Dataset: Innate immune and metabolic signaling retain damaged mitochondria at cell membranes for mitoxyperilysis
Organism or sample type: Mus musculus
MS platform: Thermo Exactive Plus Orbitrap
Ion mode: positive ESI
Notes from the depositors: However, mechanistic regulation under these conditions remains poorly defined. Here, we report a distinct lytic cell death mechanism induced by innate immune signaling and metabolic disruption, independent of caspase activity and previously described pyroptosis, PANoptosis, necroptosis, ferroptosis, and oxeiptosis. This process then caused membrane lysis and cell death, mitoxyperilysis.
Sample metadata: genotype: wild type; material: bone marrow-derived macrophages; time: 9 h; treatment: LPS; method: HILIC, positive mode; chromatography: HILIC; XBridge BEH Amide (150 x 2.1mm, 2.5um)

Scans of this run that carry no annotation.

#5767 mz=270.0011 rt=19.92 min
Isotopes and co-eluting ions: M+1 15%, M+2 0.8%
104.9923 999
105.9957 482

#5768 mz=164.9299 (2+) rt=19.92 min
62.9819 394
82.9448 9
164.9301 999

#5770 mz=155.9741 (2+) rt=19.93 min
55.9347 18
58.0654 43
70.9579 307
72.9371 70
83.0603 11
88.9684 120
90.9477 54
95.0604 24
110.0713 326
111.9844 375
113.9637 20
114.9475 26
129.9950 99
132.9583 885
150.9689 999
155.9743 92
168.9794 23
173.9848 62

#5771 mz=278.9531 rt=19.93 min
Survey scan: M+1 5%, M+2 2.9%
104.9923 999
149.0234 23
171.0006 19
192.0805 15
196.9797 20
249.1012 10

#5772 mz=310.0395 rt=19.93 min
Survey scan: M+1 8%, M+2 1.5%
86.0964 61
104.9923 118
124.9374 21
168.9637 999
190.9456 16
228.0370 208

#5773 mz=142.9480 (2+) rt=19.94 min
55.0545 20
57.0701 13
69.0699 12
72.9371 53
83.0855 25
90.9476 25
91.6211 41
97.0649 19
97.1011 19
109.1010 22
115.0866 12
123.9133 12
124.9375 999
125.1075 39
132.9583 73
142.9481 688
145.4957 12
150.9688 65

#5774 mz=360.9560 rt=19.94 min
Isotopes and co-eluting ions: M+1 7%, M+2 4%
104.9923 999
129.0182 48
196.9797 11
279.1122 18
296.8806 34

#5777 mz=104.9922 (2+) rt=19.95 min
53.5082 805
57.4636 776
57.6611 948
70.3171 916
73.1374 923
75.2799 926
89.2439 879
92.2511 999

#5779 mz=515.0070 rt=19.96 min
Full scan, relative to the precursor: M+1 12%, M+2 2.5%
104.9923 999
186.9119 15
186.9953 714
268.9146 21
268.9980 41
372.0202 15

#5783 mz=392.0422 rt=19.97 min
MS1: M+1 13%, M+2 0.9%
86.0964 54
104.9923 47
124.9374 38
168.9637 999
186.9954 10
190.9455 26
228.0370 703
250.9664 48
310.0398 23

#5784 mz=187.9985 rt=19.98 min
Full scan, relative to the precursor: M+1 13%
88.0215 34
104.9923 999
105.9957 879
126.9417 35
146.9820 15
163.9774 12

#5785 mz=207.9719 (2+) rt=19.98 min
62.9819 93
86.0963 16
104.0083 43
106.0239 624
148.9351 528
148.9861 38
164.9300 337
165.1386 40
165.9641 25
167.9797 13
187.9458 9
189.9617 31
205.9563 17
207.9722 999

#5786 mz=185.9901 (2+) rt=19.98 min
86.0964 30
124.9375 999
127.0040 22
142.9482 25
167.9796 38
185.9902 18

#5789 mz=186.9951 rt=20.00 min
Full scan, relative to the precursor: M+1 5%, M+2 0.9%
88.0217 12
104.9923 999

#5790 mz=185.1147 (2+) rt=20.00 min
57.6140 10
61.0844 20
63.7898 9
67.5966 8
84.6394 8
87.0998 137
99.1851 9
120.3108 9
124.0567 8
124.9998 64
126.0032 35
133.2562 9
133.3117 9
147.7340 9
162.0532 12
172.6920 8
172.8275 9
185.1149 999

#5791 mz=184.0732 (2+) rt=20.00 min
58.0656 7
60.0810 127
71.0731 14
86.0964 595
98.9841 20
104.1070 14
124.9999 378
184.0734 999

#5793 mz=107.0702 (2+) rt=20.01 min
63.0443 70
65.1406 28
68.9366 26
75.0955 31
76.9415 31
89.0597 999
91.6209 213
91.6240 116
91.9014 32
100.9808 27
102.3645 27
117.3231 29

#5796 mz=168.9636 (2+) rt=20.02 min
62.9818 31
67.0542 21
81.0699 144
85.0283 36
91.6223 23
95.0854 34
103.9557 24
109.0648 225
111.0437 27
123.0804 114
123.1169 71
124.9374 81
145.9666 39
149.2372 22
151.0477 44
151.0753 21
163.9769 136
168.9637 999

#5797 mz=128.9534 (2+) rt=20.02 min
55.0545 6
62.9819 255
68.9972 7
69.0699 7
83.0854 11
84.0808 42
112.1121 20
128.9535 999

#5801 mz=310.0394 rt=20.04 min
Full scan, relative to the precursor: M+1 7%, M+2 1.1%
86.0964 61
104.9923 66
124.9374 20
168.9637 999
190.9456 16
228.0370 204

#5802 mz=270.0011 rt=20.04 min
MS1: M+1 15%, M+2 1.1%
104.9923 999
105.9957 489

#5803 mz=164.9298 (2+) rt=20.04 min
62.9819 394
119.0189 5
142.0350 15
164.9300 999

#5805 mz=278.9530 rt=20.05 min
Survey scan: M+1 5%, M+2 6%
104.9923 999
149.0233 26
171.0006 15
196.9797 16

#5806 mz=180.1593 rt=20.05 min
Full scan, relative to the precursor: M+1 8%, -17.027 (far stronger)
58.9416 915
84.9966 775
86.9113 822
98.0432 982
163.8869 939
169.1074 999

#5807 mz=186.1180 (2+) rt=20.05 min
60.0810 12
86.0965 54
124.9376 999
127.0042 35
138.0550 13
142.9482 30
167.9798 26
186.1182 187

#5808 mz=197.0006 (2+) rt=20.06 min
62.9819 24
70.9579 141
72.9371 33
88.9684 59
90.9476 32
111.9844 733
113.9638 37
114.9474 31
129.9951 230
131.9742 12
132.9583 695
150.9689 999
155.9742 809
168.9794 31
171.0004 47
173.9848 736

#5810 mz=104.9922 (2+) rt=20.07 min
55.3410 999
65.1486 776
66.7673 936
78.5197 909
79.4635 925
92.5116 891
106.9087 943

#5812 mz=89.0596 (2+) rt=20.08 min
58.0290 44
62.2726 21
64.2932 26
71.0684 23
72.0445 65
72.0807 38
72.9370 40
72.9476 22
78.9095 26
79.4716 24
81.2630 22
81.9556 27
82.9765 24
87.0040 165
89.0597 999
109.4824 27
109.8904 28
109.9533 24

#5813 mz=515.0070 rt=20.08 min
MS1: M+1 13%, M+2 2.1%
104.9923 999
168.9637 12
186.9120 14
186.9953 705
228.0369 11
268.9145 22
268.9980 41

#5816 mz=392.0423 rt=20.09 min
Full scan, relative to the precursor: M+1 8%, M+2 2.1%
86.0964 53
104.9923 25
124.9374 42
168.9637 999
190.9455 27
228.0370 703
250.9664 51
310.0399 27

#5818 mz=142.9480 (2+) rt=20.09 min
55.0545 15
57.0701 19
58.0734 21
69.0699 12
70.9579 48
72.9371 58
83.0492 16
83.0855 26
90.9476 61
97.1011 51
115.0865 43
124.9375 999
125.1074 66
132.9583 99
140.6013 14
142.9481 644
150.9688 92
151.7910 12

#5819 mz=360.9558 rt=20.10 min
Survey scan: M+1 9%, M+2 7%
104.9923 999
129.0182 58
296.8805 37

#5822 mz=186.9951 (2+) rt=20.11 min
88.0214 16
104.9923 999

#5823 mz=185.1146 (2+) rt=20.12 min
50.7177 8
60.0810 11
61.0843 16
71.6704 9
77.2118 9
78.6414 9
82.4156 8
87.0998 197
92.7793 9
100.4826 8
114.1931 11
124.9999 92
126.0032 57
144.5243 9
158.1655 10
160.8056 10
185.1148 999

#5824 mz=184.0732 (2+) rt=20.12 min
60.0810 130
71.0729 13
86.0964 577
98.9841 21
104.1069 16
124.9998 391
184.0733 999

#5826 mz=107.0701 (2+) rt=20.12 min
50.5712 26
51.7124 28
52.7999 24
57.5649 31
58.1085 31
59.6059 27
59.6104 27
63.0442 131
63.8641 28
64.4189 37
65.8879 30
89.0597 999
91.8239 32
96.8872 32

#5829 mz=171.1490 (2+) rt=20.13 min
55.0546 41
72.0444 568
83.0855 169
89.0709 825
112.0951 16
171.1492 999

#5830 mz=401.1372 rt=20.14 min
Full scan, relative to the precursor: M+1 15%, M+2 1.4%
62.9819 17
104.9924 15
191.0765 21
283.1136 11
301.1243 34
319.1347 999
341.1163 11

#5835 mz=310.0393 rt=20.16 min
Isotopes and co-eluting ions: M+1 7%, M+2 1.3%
86.0964 70
104.9923 53
124.9374 20
168.9637 999
190.9455 12
228.0370 205

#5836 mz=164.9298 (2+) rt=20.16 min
62.9819 424
119.0188 10
120.9660 10
142.0349 14
164.9300 999

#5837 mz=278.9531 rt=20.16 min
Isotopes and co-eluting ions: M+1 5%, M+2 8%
104.9923 999
149.0232 28

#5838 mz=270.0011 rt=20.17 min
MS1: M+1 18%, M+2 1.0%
104.9923 999
105.9956 512
139.0026 14
140.0060 11
142.0475 35
151.0841 23
166.9903 17
184.0169 15

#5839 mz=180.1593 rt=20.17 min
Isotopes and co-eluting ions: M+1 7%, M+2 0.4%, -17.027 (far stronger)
71.0854 972
85.8766 821
117.0497 999

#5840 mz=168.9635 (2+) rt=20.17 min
57.0702 32
62.9820 30
67.0543 47
81.0699 233
85.0285 58
85.9455 110
95.0855 56
103.9561 45
109.0648 316
111.0441 39
123.0805 151
123.1166 51
124.9375 47
127.9561 37
145.9667 212
151.0478 39
163.9770 250
168.9637 999

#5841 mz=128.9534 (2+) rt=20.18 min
55.0545 16
62.9819 266
68.9971 7
69.0700 5
83.0855 15
84.0444 6
84.0808 56
111.0915 6
112.1121 18
128.9535 999

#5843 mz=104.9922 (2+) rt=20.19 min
53.1176 635
53.4954 615
55.4746 658
56.3924 861
60.1163 634
87.0672 724
88.2307 607
99.2793 768
104.9923 999
106.7029 773
113.3933 776

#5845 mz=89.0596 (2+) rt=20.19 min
50.8067 21
58.0290 28
58.5681 20
63.0179 23
66.8594 23
69.9534 25
71.0687 24
72.0444 123
72.0808 47
72.4831 26
81.6644 22
87.0041 115
89.0597 999
94.0606 27
95.9835 27
101.6630 26
103.5669 26

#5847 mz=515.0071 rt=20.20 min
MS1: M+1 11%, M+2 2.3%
104.9923 999
168.9637 18
186.9120 17
186.9954 692
228.0371 19
268.9147 21
268.9981 47

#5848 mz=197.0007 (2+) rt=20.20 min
55.9348 13
62.9819 11
70.9579 136
72.9371 37
88.9684 54
90.9477 29
96.9606 18
111.9844 701
113.9636 39
114.9475 45
129.9951 221
132.9583 701
150.9689 999
155.9742 842
168.9794 28
171.0005 29
173.9848 697

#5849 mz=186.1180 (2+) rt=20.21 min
86.0964 79
88.1032 11
124.9376 999
127.0040 54
138.0548 11
142.9481 33
167.9798 39
186.1182 205

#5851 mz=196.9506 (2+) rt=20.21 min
62.9819 15
70.9579 155
72.9371 27
88.9684 61
90.9476 22
111.9844 686
113.9635 32
114.9474 36
129.9951 231
132.9583 645
150.9689 999
155.9742 827
168.9792 26
171.0006 33
173.9848 772

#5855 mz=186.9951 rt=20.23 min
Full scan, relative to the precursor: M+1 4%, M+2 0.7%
88.0215 22
104.9923 999

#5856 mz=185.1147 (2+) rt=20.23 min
60.0810 16
61.0843 13
69.1785 7
70.6581 7
87.0998 221
90.3784 9
124.9998 118
126.0031 69
130.9326 8
133.4260 9
152.8480 10
161.2484 10
179.9780 9
185.1148 999

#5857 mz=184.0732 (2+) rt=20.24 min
60.0136 6
60.0810 114
71.0730 16
86.0964 553
98.9841 17
104.1070 15
124.9998 366
184.0733 999

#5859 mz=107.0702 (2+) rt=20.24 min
53.2626 25
63.0442 75
78.2629 29
89.0597 999
91.0541 32
91.6225 50
97.4829 27
107.0702 56
114.2168 32
124.6778 39

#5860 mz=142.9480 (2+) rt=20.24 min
55.0545 27
56.0578 17
57.0701 17
58.0734 43
70.9579 55
72.9371 81
83.0854 25
90.9477 85
97.0648 18
97.1011 19
109.1012 17
115.0867 25
124.9375 999
125.0600 16
125.1074 63
132.9583 105
142.9481 627
150.9687 151

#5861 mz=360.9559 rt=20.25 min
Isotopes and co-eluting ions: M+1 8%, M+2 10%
104.9923 999
129.0182 69
185.0809 11
254.8700 12
296.8802 34

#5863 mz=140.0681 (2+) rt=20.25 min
74.0964 404
96.0783 13
98.9753 77
98.9841 14
114.0889 82
116.9718 66
116.9859 52
134.9964 30
140.0682 999

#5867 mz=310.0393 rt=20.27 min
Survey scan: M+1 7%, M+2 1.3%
86.0964 63
104.9923 47
124.9374 18
168.9637 999
190.9456 13
228.0370 216

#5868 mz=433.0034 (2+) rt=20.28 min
57.0702 14
71.0856 23
85.1011 18
104.9923 999
149.0233 20
168.9637 15
186.9119 19
186.9953 223
228.0370 12

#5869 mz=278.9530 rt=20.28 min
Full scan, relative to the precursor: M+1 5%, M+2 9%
104.9923 999
149.0234 37
163.9673 15

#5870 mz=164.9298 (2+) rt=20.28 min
62.9819 403
119.0189 19
120.9661 12
142.0349 33
164.9300 999

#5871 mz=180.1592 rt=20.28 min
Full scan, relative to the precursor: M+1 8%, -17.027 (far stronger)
52.0600 749
55.0422 811
62.0077 861
84.0417 815
104.9167 838
111.9482 847
112.8862 894
120.0897 831
130.0219 999

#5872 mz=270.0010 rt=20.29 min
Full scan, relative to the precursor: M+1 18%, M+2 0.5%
57.0701 13
104.9923 999
105.9956 489
139.0025 24
140.0059 16
142.0475 37
151.0841 26
166.9901 35
184.0168 29

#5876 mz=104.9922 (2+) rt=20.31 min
51.8286 558
55.6163 650
63.7662 610
84.0428 726
87.8216 756
89.5795 710
106.5020 999
120.5365 753
123.2929 687

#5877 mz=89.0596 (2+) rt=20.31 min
57.4270 24
58.0290 54
59.7161 25
64.0971 27
65.6213 32
67.0827 25
71.0685 32
71.9921 25
72.0444 155
72.0808 44
79.2632 26
87.0041 62
89.0597 999
90.9476 24
91.6215 34
99.6892 26
107.3286 30

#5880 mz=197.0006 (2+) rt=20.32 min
62.9819 12
70.9579 153
72.9371 36
88.9683 53
90.9476 33
96.9611 14
111.9844 749
113.9637 37
114.9475 45
129.9950 240
131.9743 18
132.9582 729
150.9688 999
155.9742 872
168.9794 38
171.0004 16
173.9848 765

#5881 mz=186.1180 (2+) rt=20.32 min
60.0810 24
86.0964 132
88.1031 23
91.6222 14
124.9375 999
126.0551 17
127.0040 88
138.0550 27
142.9482 31
144.0654 18
167.9801 32
186.1181 213

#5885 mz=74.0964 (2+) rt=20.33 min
56.0498 28
57.0338 33
74.0964 999

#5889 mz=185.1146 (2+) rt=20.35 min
52.6804 10
60.0810 44
61.0843 50
83.2075 10
87.0998 470
89.8598 11
90.7788 9
98.9842 12
105.1103 12
106.4061 9
114.5887 11
120.9621 11
124.6046 11
124.9999 187
126.0031 100
176.0892 11
185.1149 999
204.5675 11

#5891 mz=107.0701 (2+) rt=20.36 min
50.4141 22
51.4657 22
51.5383 27
53.9086 21
56.7062 21
63.0442 62
74.6501 23
74.9768 25
75.9221 21
77.9404 25
79.0541 32
81.5988 23
85.7938 26
89.0597 999
90.7966 25
93.0859 28
95.9946 27
122.8727 27

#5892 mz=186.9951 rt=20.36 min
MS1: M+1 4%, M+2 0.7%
83.0856 26
88.0215 84
104.9923 999

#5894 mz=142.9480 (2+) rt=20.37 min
55.0546 41
59.0606 30
69.0700 24
70.9580 116
71.0605 28
72.9371 172
83.0855 44
85.0648 29
88.9683 34
90.9477 150
97.0649 27
97.1012 44
110.8799 25
124.9375 999
125.1075 145
132.9582 210
142.9481 639
150.9688 354

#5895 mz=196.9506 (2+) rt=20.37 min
55.9347 11
70.9579 132
72.9371 31
88.9684 61
90.9476 34
111.9844 703
113.9637 46
114.9474 37
129.9950 229
132.9583 667
149.9719 13
150.9689 999
155.9742 855
168.9794 31
173.9848 788
